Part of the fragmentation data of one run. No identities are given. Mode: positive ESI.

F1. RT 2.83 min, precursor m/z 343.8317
70.0104,40
83.9937,9
84.0300,24
86.0461,56
104.9877,8
110.0271,100
111.0322,7
115.0424,7
120.0396,17
129.0614,25
130.0457,8
132.0634,6
147.0761,19
155.0704,11
163.0409,12
183.1181,36
184.0766,8
185.1349,11
211.1172,15
213.1371,6
217.1049,24
229.1305,76
230.1316,10
231.0963,10
240.1041,19
244.1424,37
245.1572,6
266.1417,16
268.1324,6
274.1334,7
288.1335,7
295.1583,7
313.1695,9
319.0815,7
323.1548,14
341.1667,14

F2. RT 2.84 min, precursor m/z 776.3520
70.0097,5
136.0365,16
137.0418,2
187.0410,2
197.0995,7
203.0744,100
204.0773,11
207.0843,2
225.0976,11
229.1279,2
230.0852,2
261.1042,2
312.1363,3
340.1365,62
341.1393,10
366.1544,10
367.1574,3
383.1818,25
384.1842,6
411.1782,63
412.1822,15
413.1877,3
546.2540,8
547.2546,2
574.2545,11
575.2560,4

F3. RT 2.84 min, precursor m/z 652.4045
70.0099,7
86.0464,4
101.0247,2
143.0427,2
147.0388,11
155.0448,3
169.0997,13
171.0437,2
183.0801,2
185.1337,10
197.0990,12
198.0990,3
200.1129,3
211.1167,3
213.1317,11
217.0918,3
227.0790,2
229.1305,2
244.1065,100
245.1053,11
302.1552,2
310.1958,18
311.1990,3
330.1875,4
337.0885,12
343.1840,2
381.2747,2
409.2751,5
427.2466,15
428.2484,4
440.2459,12
441.2423,3

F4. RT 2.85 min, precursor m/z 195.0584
70.9024,2
83.0097,5
90.8993,5
108.9959,4
110.0274,25
116.9426,3
123.0017,10
132.9193,18
138.0279,100
139.0302,4
142.9149,3
150.9333,16
155.9368,4
168.9442,2
169.0983,2
195.0585,34

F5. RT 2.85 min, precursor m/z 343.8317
70.0109,56
72.0265,7
83.9943,11
84.0302,23
86.0459,52
102.0082,7
104.9889,14
110.0268,100
111.0303,9
120.0392,28
129.0614,29
130.0466,13
147.0776,21
159.0563,7
163.0408,12
175.0698,8
183.0828,9
183.1182,33
184.0793,10
185.1345,21
213.0610,12
215.1135,21
217.1056,13
226.1013,11
229.1299,87
230.0879,7
230.1340,14
240.1047,23
243.1115,18
244.1424,50
266.1412,20
278.1422,8
288.1294,18
313.1705,9
320.1378,7
341.1663,15

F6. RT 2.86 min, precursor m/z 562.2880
70.0110,6
104.0070,12
110.0283,2
130.0462,7
141.0282,3
157.0626,2
171.0439,2
175.0750,9
176.0786,2
183.1176,3
185.0617,23
201.0754,3
203.0745,13
229.0726,2
229.1298,100
230.1329,15
316.1179,5
359.1814,2
360.1837,9

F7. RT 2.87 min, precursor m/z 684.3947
70.0105,4
86.0463,10
133.0214,3
185.1348,4
197.0987,2
213.0600,7
213.1345,2
215.1129,17
230.0891,100
231.0922,11
243.1109,94
244.1142,15
328.2064,2
329.1671,7
342.1904,2
356.2057,47
357.2079,9
427.2831,5
455.2802,10
456.2828,4
681.3262,2
684.3940,3

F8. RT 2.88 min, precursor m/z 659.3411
70.0102,4
143.0798,2
169.0654,2
171.0792,2
217.1078,22
218.1100,3
245.0909,100
246.0952,12
268.1455,10
316.1488,3
387.2259,4
392.1718,6
415.2260,3
489.2299,17
490.2332,5
560.2684,3
659.3442,3

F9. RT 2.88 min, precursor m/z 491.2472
70.0106,29
72.0278,2
102.0085,2
110.0278,3
116.0285,3
118.0442,3
120.0384,23
136.0363,46
137.0399,5
183.0812,7
183.1180,6
199.0791,28
200.0843,3
217.1064,16
218.1112,2
227.0777,42
228.0805,5
229.0929,29
229.1297,100
230.0946,4
230.1326,16
235.1199,14
236.1256,2
245.1019,12
246.1086,2
247.1054,7
263.1194,2
266.0948,3
326.1554,3
344.1685,42
345.1721,8
351.1928,3
374.1600,5
491.2477,6

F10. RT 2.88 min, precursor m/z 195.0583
70.9039,4
72.8833,4
83.0103,2
90.8995,3
96.9945,2
108.9946,3
110.0269,33
123.0016,24
132.9184,18
136.0126,3
138.0277,100
139.0307,7
142.9143,5
150.9328,28
155.9343,2
168.9483,4
195.0580,35

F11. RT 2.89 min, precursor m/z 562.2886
70.0109,9
83.9933,2
86.0118,2
104.0072,13
110.0280,4
115.0412,2
120.0374,4
129.0602,4
130.0462,9
136.0362,3
143.0427,3
147.0394,3
157.0975,3
171.0448,7
175.0730,8
176.0805,2
185.0607,20
186.0626,2
200.0710,2
203.0752,14
204.0770,3
211.1168,4
215.1129,2
217.0960,2
228.0710,2
229.0757,3
229.1301,100
230.1350,13
235.0960,2
243.1057,2
244.0953,2
316.1175,6
320.1459,2
359.1800,3
360.1830,9
361.1896,3

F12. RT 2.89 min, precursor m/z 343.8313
70.0105,42
84.0297,34
86.0465,53
102.0085,9
110.0264,100
111.0305,9
120.0379,22
129.0614,42
130.0457,16
138.0284,8
147.0760,17
155.0555,6
163.0410,18
183.1172,8
184.0797,9
184.1203,6
185.1354,23
213.0611,19
215.1119,26
217.1054,12
226.1313,7
229.1310,22
230.0886,10
231.0972,6
231.1482,8
240.1062,10
243.1116,44
244.1119,8
244.1421,36
266.1413,7
274.1344,8
278.1328,8
288.1327,18
301.0698,9
313.1744,6
319.0765,18

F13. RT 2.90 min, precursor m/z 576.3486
70.0103,5
86.0459,5
110.0271,35
111.0293,2
116.0272,16
138.0282,8
178.1023,17
179.1047,3
183.1185,59
184.1223,7
206.1014,5
211.1170,63
212.1202,9
223.1300,100
224.1327,12
229.1298,11
251.1278,75
252.1317,11
324.2105,3
326.1925,33
327.1968,8
348.1894,2
439.2830,5
461.2813,12
462.2842,4
576.3479,17

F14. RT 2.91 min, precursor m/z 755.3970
70.0108,6
86.0464,5
115.0447,4
167.0495,6
184.0779,12
195.0467,5
198.0947,3
203.0370,3
212.0759,73
213.0808,9
226.0938,7
229.1298,100
230.1332,17
244.1062,4
264.1122,3
288.1369,4
309.1342,7
316.1350,11
325.1693,4
326.1576,4
343.1831,9
354.1542,3
355.1481,6
397.1260,3
413.1963,7
423.2151,8
440.2430,92
441.2453,21
442.2521,3
472.2336,7
510.2182,6
527.2422,12
528.2396,3
553.3303,4
738.3729,4
755.3986,11

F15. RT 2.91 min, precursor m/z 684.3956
70.0111,4
86.0456,12
120.0395,2
155.0447,3
171.0456,2
185.1367,5
197.0998,4
203.0751,2
213.0602,6
213.1314,4
215.1133,18
217.0927,5
226.1328,3
229.1266,3
230.0888,100
231.0919,11
232.0929,2
243.1109,96
244.1129,13
326.1920,4
328.2084,3
329.1667,5
342.1815,3
356.2053,48
357.2090,11
427.2830,8
428.2846,3
455.2777,7
456.2846,3
681.3196,3
682.3325,3

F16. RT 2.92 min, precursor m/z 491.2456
70.0107,38
84.0292,7
98.0125,7
102.0092,7
110.0256,7
116.0277,16
120.0384,67
121.0421,9
136.0367,43
137.0218,7
169.0997,8
183.0813,26
183.1165,14
197.0981,5
199.0797,85
200.0816,9
200.1100,5
217.1078,38
227.0767,93
228.0808,19
229.0928,54
229.1290,100
230.0973,9
230.1332,18
231.1358,5
235.1196,19
245.1038,34
246.1096,9
247.1064,20
326.1548,17
344.1676,82
345.1702,22
346.1738,6
374.1589,14
375.1597,9
491.2468,16

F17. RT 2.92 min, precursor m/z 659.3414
70.0102,10
86.0462,2
120.0388,3
143.0813,3
169.0651,2
171.0789,11
187.0750,2
199.0784,2
217.1090,21
218.1095,3
227.0749,3
229.1309,4
230.0878,2
245.0913,100
246.0926,13
268.1449,5
269.1459,2
316.1493,3
387.2272,4
392.1729,6
415.2186,3
427.2461,3
489.2299,14
490.2382,7
539.1974,2
560.2661,4
659.3503,3

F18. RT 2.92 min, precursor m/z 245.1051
70.0104,20
72.0274,3
84.0304,11
86.0473,5
91.0056,4
94.0249,4
98.0134,35
100.9299,4
101.9043,5
102.9208,4
103.0081,7
110.0277,9
112.0430,4
120.0387,90
120.9385,6
121.0415,13
123.9926,4
124.0414,4
131.0288,5
135.0539,4
137.0305,5
140.9783,4
141.9796,4
144.0434,4
148.0386,6
153.0298,11
154.0385,100
156.0403,4
156.9916,4
172.0780,16
178.9734,4
185.9640,8
200.9908,11
204.9179,4
217.1079,9
245.1032,6

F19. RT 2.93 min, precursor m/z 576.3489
70.0105,5
86.0466,3
110.0270,38
116.0274,16
138.0278,6
178.1023,18
179.1057,2
183.1186,61
184.1218,7
206.1017,6
211.1173,68
212.1210,10
223.1299,100
224.1329,12
229.1298,13
234.0994,2
251.1281,78
252.1305,10
324.2131,3
326.1922,36
327.1942,7
330.1760,3
433.2832,3
439.2817,4
461.2809,12
462.2857,4
576.3486,17

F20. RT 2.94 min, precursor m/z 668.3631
70.0102,5
167.0480,6
184.0769,13
195.0490,4
201.0948,10
212.0761,59
213.0793,6
229.0953,3
229.1297,100
230.1327,15
264.1129,3
309.1310,8
326.1555,7
343.1822,8
423.2157,5
440.2428,46
441.2462,13
442.2478,2

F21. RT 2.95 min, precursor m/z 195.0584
70.9035,3
72.8833,5
83.0105,4
90.8978,10
100.8961,3
108.9948,3
110.0265,28
123.0008,13
132.9193,27
135.0045,2
138.0276,100
139.0303,9
142.9161,5
150.9332,18
155.9389,3
173.9500,2
195.0581,28

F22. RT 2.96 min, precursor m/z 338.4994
70.0102,25
83.9941,10
84.0304,22
110.0266,100
111.0307,12
115.0427,4
116.0282,7
120.0379,35
121.0415,5
129.0614,38
130.0463,12
136.0371,5
147.0752,43
155.0566,10
168.0808,5
175.0715,8
177.0719,10
182.0831,5
184.0788,9
195.0824,5
203.0884,6
215.9619,5
217.1049,20
226.1026,14
226.1267,9
239.0878,10
240.1062,10
244.1444,73
245.1048,8
245.1441,8
248.1304,8
249.1116,7
266.1412,19
274.1333,12
292.9674,10
313.1704,6

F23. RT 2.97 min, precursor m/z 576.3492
70.0103,9
86.0459,6
110.0271,45
116.0274,14
138.0278,9
178.1029,16
183.1183,66
184.1216,5
206.0992,4
211.1170,74
212.1205,12
223.1298,100
224.1317,13
229.1290,15
230.1323,3
234.0995,3
251.1284,77
252.1309,11
324.2140,6
326.1928,34
327.1959,7
330.1774,3
433.2849,3
439.2813,6
461.2815,12
462.2871,3
576.3477,17

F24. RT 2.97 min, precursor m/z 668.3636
70.0102,8
86.0456,4
167.0482,9
183.1178,4
184.0771,19
195.0465,9
201.0947,11
211.1156,3
212.0761,64
213.0786,7
229.0936,5
229.1298,100
230.1324,18
245.0880,2
264.1125,3
267.1125,2
292.1141,2
309.1323,10
310.1316,2
325.1722,3
326.1599,9
341.1679,2
343.1879,12
377.2103,3
395.1833,3
408.1680,6
423.2158,7
440.2426,55
441.2466,15

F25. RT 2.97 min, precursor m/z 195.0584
68.9881,2
70.9031,2
72.8810,2
83.0095,6
90.8992,6
98.9303,2
100.8994,2
108.9974,3
110.0268,25
123.0011,8
132.9187,16
138.0278,100
139.0322,5
142.9163,5
148.9376,2
150.9341,14
168.9473,3
195.0579,32

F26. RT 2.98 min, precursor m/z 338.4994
70.0101,31
83.9927,6
84.0301,33
101.0603,6
104.0071,7
110.0272,100
111.0290,5
116.0263,15
120.0387,27
129.0616,31
130.0461,31
138.0260,8
139.0837,6
147.0751,31
161.0716,6
168.0792,5
177.0702,6
181.1045,7
182.0807,7
184.0784,10
217.1057,23
226.1018,9
226.1295,10
239.0898,8
240.1048,14
244.1427,75
245.1064,9
245.1436,11
248.1273,6
249.1082,10
266.1407,19
268.1461,5
274.1370,9
274.9563,10
292.9695,5
313.1711,10

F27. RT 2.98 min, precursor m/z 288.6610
70.0104,16
83.0100,3
84.0322,4
86.0464,8
95.0119,3
110.0265,100
111.0285,8
116.0269,29
116.0529,2
117.0341,3
129.0609,4
138.0282,5
156.0553,2
178.1020,35
179.1053,7
183.1198,2
206.1010,4
223.1294,68
224.1324,9
233.1226,2
234.0991,3
251.1288,27
252.1268,4

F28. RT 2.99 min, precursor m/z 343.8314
70.0109,30
84.0301,35
102.0089,10
104.9861,12
110.0273,100
111.0297,10
112.0464,8
116.0276,10
120.0380,25
129.0605,36
130.0462,22
147.0763,22
155.0668,8
156.0394,7
163.0396,14
181.0673,10
181.1003,7
184.0815,6
186.0949,6
190.0757,8
208.0751,6
214.1005,10
217.1079,26
226.1044,15
229.1327,6
231.0960,11
232.1004,6
240.1076,14
244.1434,47
245.1466,9
248.1236,9
266.1396,15
274.1329,10
288.1332,17
320.1342,11
341.1651,15

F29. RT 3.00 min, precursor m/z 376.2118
70.0102,32
71.0141,3
72.0272,3
86.0467,2
103.0086,5
110.0263,3
116.0284,2
120.0380,63
121.0414,5
129.0600,5
132.0613,4
149.0218,4
183.1180,6
217.1065,7
229.1300,100
230.1343,10
231.1000,2
245.1051,5
263.1168,2
292.9675,3

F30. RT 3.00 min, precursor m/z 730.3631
70.0106,10
101.0238,2
129.0620,8
147.0751,8
167.0499,2
199.0807,2
217.1081,27
218.1115,5
226.1310,14
227.0782,2
243.0561,2
244.1426,100
245.1027,5
245.1461,13
246.1443,2
247.0832,3
340.1169,19
341.1211,4
344.1694,7
358.1235,3
391.2235,6
459.1976,4
487.2056,3
488.2808,16
489.2890,4
730.3625,98

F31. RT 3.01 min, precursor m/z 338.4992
70.0103,19
84.0299,21
86.0468,5
102.0093,12
110.0266,100
111.0325,9
116.0281,7
120.0385,18
129.0618,22
130.0449,20
139.0859,9
147.0757,45
155.0568,11
167.0836,6
168.0796,6
175.0711,6
182.0801,8
184.0773,7
203.0922,7
215.9575,7
217.1064,25
223.0853,5
226.1046,10
226.1277,13
231.1002,6
240.1087,11
244.1429,79
245.1042,8
245.1461,9
248.1248,12
249.1107,8
266.1425,19
274.1341,9
277.1389,7
292.9673,6
313.1699,8

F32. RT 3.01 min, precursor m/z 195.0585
72.8812,2
83.0109,2
90.8992,3
110.0263,30
123.0008,11
132.9183,15
138.0276,100
139.0290,6
142.9148,4
150.9331,15
155.9391,3
195.0581,31

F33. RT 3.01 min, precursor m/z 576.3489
70.0100,14
84.0300,5
86.0472,8
110.0268,42
116.0280,19
120.0373,5
129.0636,9
138.0283,10
163.0056,4
171.0428,5
178.1034,16
183.1194,67
184.1205,9
206.1021,5
211.1176,75
212.1187,8
217.0922,6
223.1297,100
224.1321,16
229.1312,26
230.1349,4
234.1056,6
244.1053,4
251.1284,83
252.1312,13
314.1590,7
324.2182,4
326.1914,43
327.1971,8
350.1588,6
439.2863,7
461.2806,14
462.2873,5
573.3121,4
574.3144,4
576.3523,21

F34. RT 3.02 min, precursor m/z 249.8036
70.0103,50
84.0304,42
86.0465,10
95.0120,11
97.0266,5
98.0145,5
98.9284,8
110.0270,80
111.0309,5
112.0443,19
115.0424,5
120.0384,6
123.0125,5
129.0616,11
140.0443,6
149.0687,6
157.0719,5
162.0668,10
167.0863,8
175.0869,5
176.0852,40
177.0719,7
183.1150,6
195.0835,15
198.1046,6
209.0021,5
209.1099,8
212.1137,5
221.1127,13
223.1307,5
229.1277,17
231.0991,100
232.1043,12
235.0991,9
237.1180,9
238.1416,19

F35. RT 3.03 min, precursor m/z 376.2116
70.0106,32
71.0145,3
72.0263,2
84.0294,3
86.0452,5
98.0130,4
103.0092,5
110.0277,9
120.0384,58
121.0425,6
129.0617,3
132.0636,4
149.0234,4
183.1176,8
217.1076,11
229.1304,100
230.1330,13
231.0962,2
231.1364,2
245.1068,2
292.9669,2

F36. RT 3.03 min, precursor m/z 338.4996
70.0104,18
83.9950,8
84.0304,12
104.0059,7
110.0267,100
111.0299,7
120.0388,18
129.0621,34
130.0456,11
138.0276,6
139.0893,5
147.0755,45
153.0583,5
155.0561,11
167.0862,4
168.0800,6
182.0782,4
184.0767,8
203.0908,5
217.1065,15
218.1111,5
226.1017,8
226.1316,12
233.1084,5
240.1059,9
244.1420,68
245.1060,5
245.1461,10
248.1258,8
249.1092,6
258.1209,4
266.1400,16
267.1429,5
274.1331,5
292.9659,6
313.1710,12

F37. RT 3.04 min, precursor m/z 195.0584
83.0098,6
90.8992,3
100.8950,3
108.9935,3
110.0268,19
123.0024,10
132.9190,15
138.0275,100
139.0306,6
150.9326,10
195.0583,29

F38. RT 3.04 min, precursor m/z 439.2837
70.0106,20
83.9933,3
84.0299,3
86.0459,17
98.0137,5
110.0256,13
116.0272,30
117.0297,6
120.0390,5
126.0160,4
129.0614,9
136.0383,5
143.0402,3
143.0807,2
147.0411,3
157.0688,2
182.0811,4
183.1177,100
184.1232,15
185.1332,3
195.0579,3
197.0967,5
211.1167,79
212.1190,13
213.1303,2
229.1302,17
245.1054,4
266.1371,2
324.2125,8
325.2156,5
326.1924,8
339.1395,3
377.1810,3
394.1799,3
421.1795,3
439.2831,9

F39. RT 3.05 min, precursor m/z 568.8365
70.0094,10
86.0474,8
127.0434,4
129.0620,7
133.0211,4
136.0359,4
155.0461,6
159.0562,5
169.0990,9
186.0931,26
201.0959,6
211.1166,4
212.0761,4
213.0610,17
214.0925,4
226.0956,19
227.0780,5
229.1309,6
230.0892,100
231.0920,18
232.0980,4
243.1069,7
244.1039,4
284.1036,17
312.1399,10
329.1704,8
337.0948,6
339.1880,11
356.1950,5
369.1992,6
397.1976,9
437.1998,6
440.2353,8
468.2396,22
469.2378,5
566.2715,6

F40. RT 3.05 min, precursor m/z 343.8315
70.0105,61
71.0137,4
84.0304,11
104.9892,5
110.0275,29
112.0429,21
115.0444,5
120.0384,17
127.0464,12
129.0610,12
140.0426,5
142.0592,16
147.0761,5
154.0631,10
155.0473,16
157.0733,14
163.0417,5
169.0752,41
183.1189,7
184.0788,6
186.1035,27
197.0741,35
198.0797,4
214.1035,100
215.1053,12
217.1063,23
229.1296,47
230.1339,7
240.1062,5
244.1421,12
266.1390,4
274.1343,8
294.1397,8
310.1818,5
311.1658,17
341.1704,4

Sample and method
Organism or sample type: Bacteroides thetaiotaomicron
Instrument: impact HD
Preparation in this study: Cultures in diluted BHI, anaerobic, 48 h; extracted with 50% methanol-water; UltiMate 3000 UPLC, Kinetex C18 column (50x2.1 mm, 1.7 um), Maxis Impact Q-TOF, ESI positive mode.
Extract: 50% methanol-water
Treatment: coffee extract
Time: 48 h
Medium: diluted BHI
Strain: VPI-5482
Setting: anaerobic
Dataset: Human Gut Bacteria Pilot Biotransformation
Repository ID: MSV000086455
